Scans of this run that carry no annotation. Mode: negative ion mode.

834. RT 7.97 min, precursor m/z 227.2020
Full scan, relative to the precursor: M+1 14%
strong (>30%): 188.9397 227.2043

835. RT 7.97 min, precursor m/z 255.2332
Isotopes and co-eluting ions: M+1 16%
strong (>30%): 255.2338

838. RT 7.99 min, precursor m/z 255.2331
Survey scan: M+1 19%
strong (>30%): 255.2333

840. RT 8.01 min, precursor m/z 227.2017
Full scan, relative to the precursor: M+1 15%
strong (>30%): 227.2016
weak (<5%): 161.3343

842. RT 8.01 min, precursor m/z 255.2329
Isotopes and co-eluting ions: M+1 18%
strong (>30%): 255.2335
medium (5-30%): 121.0672

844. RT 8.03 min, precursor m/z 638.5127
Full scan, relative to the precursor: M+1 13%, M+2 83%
strong (>30%): 126.9056

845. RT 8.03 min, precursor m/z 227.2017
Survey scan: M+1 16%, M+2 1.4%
strong (>30%): 227.2015

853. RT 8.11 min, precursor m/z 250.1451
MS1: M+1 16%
strong (>30%): 250.1448
medium (5-30%): 188.9362

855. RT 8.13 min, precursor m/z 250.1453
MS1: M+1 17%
strong (>30%): 250.1428

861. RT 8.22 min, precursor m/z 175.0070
strong (>30%): 159.9805

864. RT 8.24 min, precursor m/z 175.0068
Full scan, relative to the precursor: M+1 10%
strong (>30%): 159.9793

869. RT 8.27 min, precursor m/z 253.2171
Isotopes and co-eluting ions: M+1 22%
strong (>30%): 206.1639 253.2163

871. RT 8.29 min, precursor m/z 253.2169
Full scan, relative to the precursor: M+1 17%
strong (>30%): 253.2166

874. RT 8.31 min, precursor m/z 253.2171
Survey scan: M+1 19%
strong (>30%): 253.2179

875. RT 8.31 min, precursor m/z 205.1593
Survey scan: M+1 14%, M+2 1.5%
strong (>30%): 205.1596
medium (5-30%): 189.1295

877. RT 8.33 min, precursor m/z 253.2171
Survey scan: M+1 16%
strong (>30%): 253.2168

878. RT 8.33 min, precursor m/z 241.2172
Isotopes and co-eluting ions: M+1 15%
strong (>30%): 241.2170

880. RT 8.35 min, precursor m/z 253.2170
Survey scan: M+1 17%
strong (>30%): 253.2166

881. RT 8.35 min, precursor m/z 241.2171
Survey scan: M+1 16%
strong (>30%): 241.2181
medium (5-30%): 241.1848

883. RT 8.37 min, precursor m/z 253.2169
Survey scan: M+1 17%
strong (>30%): 253.2168
weak (<5%): 235.2089

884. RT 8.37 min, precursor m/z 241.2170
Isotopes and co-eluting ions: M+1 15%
strong (>30%): 241.2175

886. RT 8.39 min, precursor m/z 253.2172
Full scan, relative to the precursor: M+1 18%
strong (>30%): 253.2164
medium (5-30%): 235.2055

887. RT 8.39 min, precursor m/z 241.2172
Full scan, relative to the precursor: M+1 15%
strong (>30%): 241.2161

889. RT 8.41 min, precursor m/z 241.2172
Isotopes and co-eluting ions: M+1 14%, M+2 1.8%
strong (>30%): 241.2182
medium (5-30%): 241.0674

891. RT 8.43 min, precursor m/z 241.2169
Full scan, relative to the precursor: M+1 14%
strong (>30%): 241.2171
medium (5-30%): 112.9878

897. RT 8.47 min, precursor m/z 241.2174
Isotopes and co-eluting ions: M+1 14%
strong (>30%): 241.2175
medium (5-30%): 166.9268

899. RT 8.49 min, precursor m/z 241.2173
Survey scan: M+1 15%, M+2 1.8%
strong (>30%): 241.2168

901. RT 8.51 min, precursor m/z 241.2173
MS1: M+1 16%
strong (>30%): 241.2172
weak (<5%): 126.2044

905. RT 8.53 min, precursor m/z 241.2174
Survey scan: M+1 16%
strong (>30%): 241.2173
weak (<5%): 184.5218

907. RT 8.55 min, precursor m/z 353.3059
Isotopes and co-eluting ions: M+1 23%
strong (>30%): 353.3037
medium (5-30%): 227.1599 278.1516 335.2959

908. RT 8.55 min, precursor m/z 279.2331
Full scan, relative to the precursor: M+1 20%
strong (>30%): 279.2344

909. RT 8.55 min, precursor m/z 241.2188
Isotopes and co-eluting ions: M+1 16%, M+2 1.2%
strong (>30%): 241.2175

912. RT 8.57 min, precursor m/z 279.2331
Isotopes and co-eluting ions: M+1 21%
strong (>30%): 279.2294

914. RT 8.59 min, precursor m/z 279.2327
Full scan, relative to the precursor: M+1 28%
strong (>30%): 279.2305

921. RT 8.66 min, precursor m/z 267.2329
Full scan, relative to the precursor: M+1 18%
strong (>30%): 206.1631

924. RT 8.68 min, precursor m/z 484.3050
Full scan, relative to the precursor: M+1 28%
strong (>30%): 312.2920
medium (5-30%): 313.2889 313.9625

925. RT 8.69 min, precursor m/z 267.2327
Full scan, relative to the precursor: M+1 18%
strong (>30%): 267.2322

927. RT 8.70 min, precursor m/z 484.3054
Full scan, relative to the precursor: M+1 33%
strong (>30%): 126.9044 312.2898 313.2930
medium (5-30%): 185.0552

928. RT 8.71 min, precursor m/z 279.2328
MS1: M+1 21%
strong (>30%): 251.9205 279.2322

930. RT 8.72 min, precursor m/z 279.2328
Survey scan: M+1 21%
strong (>30%): 261.2269 279.2350

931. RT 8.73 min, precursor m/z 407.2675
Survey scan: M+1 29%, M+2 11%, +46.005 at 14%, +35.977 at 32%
strong (>30%): 389.2534
medium (5-30%): 390.2568 391.2519 407.2641

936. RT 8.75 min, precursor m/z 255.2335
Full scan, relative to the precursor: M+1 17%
strong (>30%): 255.2326

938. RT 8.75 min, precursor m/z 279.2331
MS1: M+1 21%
strong (>30%): 279.2322

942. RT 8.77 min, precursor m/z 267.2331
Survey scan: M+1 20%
strong (>30%): 267.2331
medium (5-30%): 206.1613

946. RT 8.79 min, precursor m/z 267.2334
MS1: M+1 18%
strong (>30%): 267.2346

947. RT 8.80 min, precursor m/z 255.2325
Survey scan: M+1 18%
strong (>30%): 255.2336

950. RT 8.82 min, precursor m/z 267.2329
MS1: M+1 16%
strong (>30%): 267.2311

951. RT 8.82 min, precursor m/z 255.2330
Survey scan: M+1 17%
strong (>30%): 255.2333

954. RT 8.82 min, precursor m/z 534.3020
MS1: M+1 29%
strong (>30%): 126.9052 312.2934 473.3836 474.3859

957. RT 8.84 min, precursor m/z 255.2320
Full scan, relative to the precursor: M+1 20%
strong (>30%): 255.2319
medium (5-30%): 152.9802

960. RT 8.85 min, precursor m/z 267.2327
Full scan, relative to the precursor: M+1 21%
strong (>30%): 267.2337

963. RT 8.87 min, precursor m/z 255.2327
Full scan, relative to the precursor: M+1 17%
strong (>30%): 255.2331

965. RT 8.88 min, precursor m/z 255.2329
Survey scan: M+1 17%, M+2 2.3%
strong (>30%): 255.2314

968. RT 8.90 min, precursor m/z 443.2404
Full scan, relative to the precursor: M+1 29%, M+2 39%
strong (>30%): 365.1607

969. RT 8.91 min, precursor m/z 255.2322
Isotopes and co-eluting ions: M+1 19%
strong (>30%): 255.2329

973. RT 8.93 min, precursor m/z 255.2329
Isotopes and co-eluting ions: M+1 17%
strong (>30%): 255.2326

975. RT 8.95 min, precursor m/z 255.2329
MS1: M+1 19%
strong (>30%): 255.2332
weak (<5%): 194.9460

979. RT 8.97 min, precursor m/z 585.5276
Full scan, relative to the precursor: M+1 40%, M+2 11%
strong (>30%): 255.2326
medium (5-30%): 256.2362

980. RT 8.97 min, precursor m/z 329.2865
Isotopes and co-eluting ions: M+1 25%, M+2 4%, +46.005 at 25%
strong (>30%): 329.2877
medium (5-30%): 311.2762 312.2789 313.2563

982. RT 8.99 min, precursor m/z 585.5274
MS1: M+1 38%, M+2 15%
strong (>30%): 255.2331
medium (5-30%): 256.2364

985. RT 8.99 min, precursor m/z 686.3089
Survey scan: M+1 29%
strong (>30%): 126.9038 173.0809 476.2764 516.2891

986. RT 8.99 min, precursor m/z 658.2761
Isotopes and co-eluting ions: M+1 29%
strong (>30%): 126.9042

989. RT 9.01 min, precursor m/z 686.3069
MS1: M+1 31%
strong (>30%): 126.9035 312.2848

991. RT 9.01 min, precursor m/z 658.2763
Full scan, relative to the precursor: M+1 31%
strong (>30%): 126.9053

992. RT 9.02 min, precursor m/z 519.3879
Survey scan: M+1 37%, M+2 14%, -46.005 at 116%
strong (>30%): 473.3832

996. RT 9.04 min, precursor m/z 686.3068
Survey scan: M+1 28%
strong (>30%): 126.9044 312.2900 641.5625

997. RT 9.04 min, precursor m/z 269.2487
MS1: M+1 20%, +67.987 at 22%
strong (>30%): 269.2479

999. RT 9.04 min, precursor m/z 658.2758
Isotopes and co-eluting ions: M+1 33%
strong (>30%): 126.9043 305.0020

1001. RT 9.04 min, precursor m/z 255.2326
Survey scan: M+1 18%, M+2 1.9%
strong (>30%): 255.2329
weak (<5%): 255.1962

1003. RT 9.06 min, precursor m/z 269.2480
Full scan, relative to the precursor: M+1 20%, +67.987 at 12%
strong (>30%): 269.2472

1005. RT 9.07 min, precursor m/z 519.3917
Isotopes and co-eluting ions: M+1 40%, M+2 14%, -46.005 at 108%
strong (>30%): 473.3870

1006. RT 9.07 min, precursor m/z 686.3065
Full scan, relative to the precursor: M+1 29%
strong (>30%): 126.9047 312.2909

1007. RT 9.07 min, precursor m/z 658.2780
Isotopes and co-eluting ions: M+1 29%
strong (>30%): 126.9069 284.2569

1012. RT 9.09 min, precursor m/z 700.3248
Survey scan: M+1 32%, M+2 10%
strong (>30%): 126.9058 312.2826 312.2944 313.2904 476.2765 641.5712 642.5795

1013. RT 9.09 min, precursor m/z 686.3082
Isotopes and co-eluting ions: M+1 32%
strong (>30%): 126.9052
medium (5-30%): 312.2933 641.5714

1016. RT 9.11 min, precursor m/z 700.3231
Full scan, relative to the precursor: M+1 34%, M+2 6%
strong (>30%): 126.9048 293.1769 312.2886 641.5718 642.5763

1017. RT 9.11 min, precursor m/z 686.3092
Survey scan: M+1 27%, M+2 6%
strong (>30%): 126.9059 312.2932

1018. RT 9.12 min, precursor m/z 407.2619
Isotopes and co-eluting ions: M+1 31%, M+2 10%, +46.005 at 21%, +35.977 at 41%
strong (>30%): 389.2559
medium (5-30%): 152.9688 390.2538 391.2612 407.2676

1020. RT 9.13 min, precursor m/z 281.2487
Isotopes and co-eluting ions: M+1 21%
strong (>30%): 281.2485

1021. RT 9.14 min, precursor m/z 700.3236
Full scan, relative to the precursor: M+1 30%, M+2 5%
strong (>30%): 312.2900 313.2981 641.5759
medium (5-30%): 126.9022 476.2680 496.2833 516.2841 642.5698

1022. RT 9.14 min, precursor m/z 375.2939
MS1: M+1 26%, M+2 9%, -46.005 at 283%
strong (>30%): 246.9792

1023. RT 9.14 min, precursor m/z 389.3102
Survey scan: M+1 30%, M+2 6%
strong (>30%): 329.2871

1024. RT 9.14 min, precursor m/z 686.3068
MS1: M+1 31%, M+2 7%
strong (>30%): 126.9050
medium (5-30%): 641.5702

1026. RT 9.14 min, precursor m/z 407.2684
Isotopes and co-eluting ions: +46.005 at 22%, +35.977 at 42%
strong (>30%): 389.2553 407.2678
medium (5-30%): 152.9672 390.2370 390.2557

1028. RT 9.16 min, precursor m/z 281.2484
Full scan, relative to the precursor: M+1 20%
strong (>30%): 281.2480

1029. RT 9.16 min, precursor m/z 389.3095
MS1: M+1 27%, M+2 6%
strong (>30%): 329.2758

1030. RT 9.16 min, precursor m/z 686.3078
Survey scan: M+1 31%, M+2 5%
strong (>30%): 126.9056 641.5795
medium (5-30%): 516.2954 642.5806

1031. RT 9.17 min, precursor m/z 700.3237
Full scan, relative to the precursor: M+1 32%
strong (>30%): 126.9057 312.2914 641.5696 642.5602
medium (5-30%): 305.0022 476.2661 496.2817 516.2917 540.2786

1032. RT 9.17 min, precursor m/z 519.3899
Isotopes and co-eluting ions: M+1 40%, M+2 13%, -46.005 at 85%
strong (>30%): 473.3846

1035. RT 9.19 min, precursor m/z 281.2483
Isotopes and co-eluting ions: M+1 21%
strong (>30%): 281.2484

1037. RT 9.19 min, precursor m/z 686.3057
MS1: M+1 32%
strong (>30%): 126.9046 312.2926 477.3441 641.5720

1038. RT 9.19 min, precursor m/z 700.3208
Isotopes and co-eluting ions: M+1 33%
strong (>30%): 312.2906 641.5729
medium (5-30%): 313.2960 476.2737 496.2755 642.5735

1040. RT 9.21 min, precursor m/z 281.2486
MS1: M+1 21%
strong (>30%): 281.2482
weak (<5%): 136.7880

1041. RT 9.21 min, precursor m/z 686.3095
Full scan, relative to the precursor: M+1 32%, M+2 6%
strong (>30%): 126.9070 312.2924 476.2736

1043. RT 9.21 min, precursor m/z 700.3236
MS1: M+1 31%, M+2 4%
strong (>30%): 312.2905 641.5688
medium (5-30%): 126.9054 265.0095 313.2962 476.2765 496.2806

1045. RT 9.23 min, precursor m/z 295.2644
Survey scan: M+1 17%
strong (>30%): 251.1624 295.2618
medium (5-30%): 170.8466

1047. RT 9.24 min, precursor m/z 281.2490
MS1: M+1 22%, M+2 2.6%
strong (>30%): 281.2493
medium (5-30%): 238.2195

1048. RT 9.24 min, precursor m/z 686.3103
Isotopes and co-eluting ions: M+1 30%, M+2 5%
strong (>30%): 126.9032 284.9936 312.2887 313.2909 519.4992 641.5767

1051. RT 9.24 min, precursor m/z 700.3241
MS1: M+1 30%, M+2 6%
strong (>30%): 312.2723 312.2892 496.2806 641.5700
medium (5-30%): 126.9027 313.2835 313.2944 477.2822 516.2921 642.5681

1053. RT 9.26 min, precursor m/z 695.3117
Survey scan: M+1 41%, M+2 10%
strong (>30%): 126.9058 695.3115

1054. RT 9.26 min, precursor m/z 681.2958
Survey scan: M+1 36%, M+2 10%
strong (>30%): 126.9045 681.2936

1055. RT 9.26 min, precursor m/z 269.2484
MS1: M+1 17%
strong (>30%): 269.2492

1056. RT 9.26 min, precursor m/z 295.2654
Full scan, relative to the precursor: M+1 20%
strong (>30%): 295.2638

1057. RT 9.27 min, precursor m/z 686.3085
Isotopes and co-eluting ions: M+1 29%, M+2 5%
strong (>30%): 126.9044 312.2904 641.5776

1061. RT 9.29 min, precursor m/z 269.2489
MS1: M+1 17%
strong (>30%): 269.2485
medium (5-30%): 130.8313

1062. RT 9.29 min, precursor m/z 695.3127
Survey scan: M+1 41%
strong (>30%): 126.9030 695.3082

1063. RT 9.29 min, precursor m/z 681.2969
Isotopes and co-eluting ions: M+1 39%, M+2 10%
strong (>30%): 126.9034
medium (5-30%): 135.9431 681.2977

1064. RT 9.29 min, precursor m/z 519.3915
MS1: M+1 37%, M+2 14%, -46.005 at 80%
strong (>30%): 473.3819

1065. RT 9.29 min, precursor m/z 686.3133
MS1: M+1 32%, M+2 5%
strong (>30%): 126.9051 312.2953 313.2937 476.2702 641.5713 641.5861

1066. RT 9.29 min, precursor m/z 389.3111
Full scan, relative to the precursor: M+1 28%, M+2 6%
strong (>30%): 329.2888

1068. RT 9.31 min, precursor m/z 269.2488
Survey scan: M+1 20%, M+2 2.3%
strong (>30%): 269.2495
medium (5-30%): 130.6266

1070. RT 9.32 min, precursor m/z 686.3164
strong (>30%): 126.9026 641.5743

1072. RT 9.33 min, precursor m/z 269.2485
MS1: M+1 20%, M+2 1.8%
strong (>30%): 269.2482

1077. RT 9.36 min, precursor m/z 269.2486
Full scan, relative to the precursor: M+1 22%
strong (>30%): 269.2492
medium (5-30%): 269.2158

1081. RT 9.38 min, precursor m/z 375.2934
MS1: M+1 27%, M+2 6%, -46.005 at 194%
strong (>30%): 340.9988

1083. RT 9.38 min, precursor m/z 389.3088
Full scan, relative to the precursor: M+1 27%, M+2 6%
strong (>30%): 329.2868

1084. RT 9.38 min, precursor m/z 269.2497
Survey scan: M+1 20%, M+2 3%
strong (>30%): 269.2474

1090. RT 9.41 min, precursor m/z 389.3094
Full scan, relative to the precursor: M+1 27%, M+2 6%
strong (>30%): 329.2881 330.2941

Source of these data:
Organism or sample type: Asparagopsis taxiformis
Mass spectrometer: Bruker timsTOF
Sample: material: gametophyte thalli; time: Fall; sampling year: 2021; sample source: sample; month: 10
Project: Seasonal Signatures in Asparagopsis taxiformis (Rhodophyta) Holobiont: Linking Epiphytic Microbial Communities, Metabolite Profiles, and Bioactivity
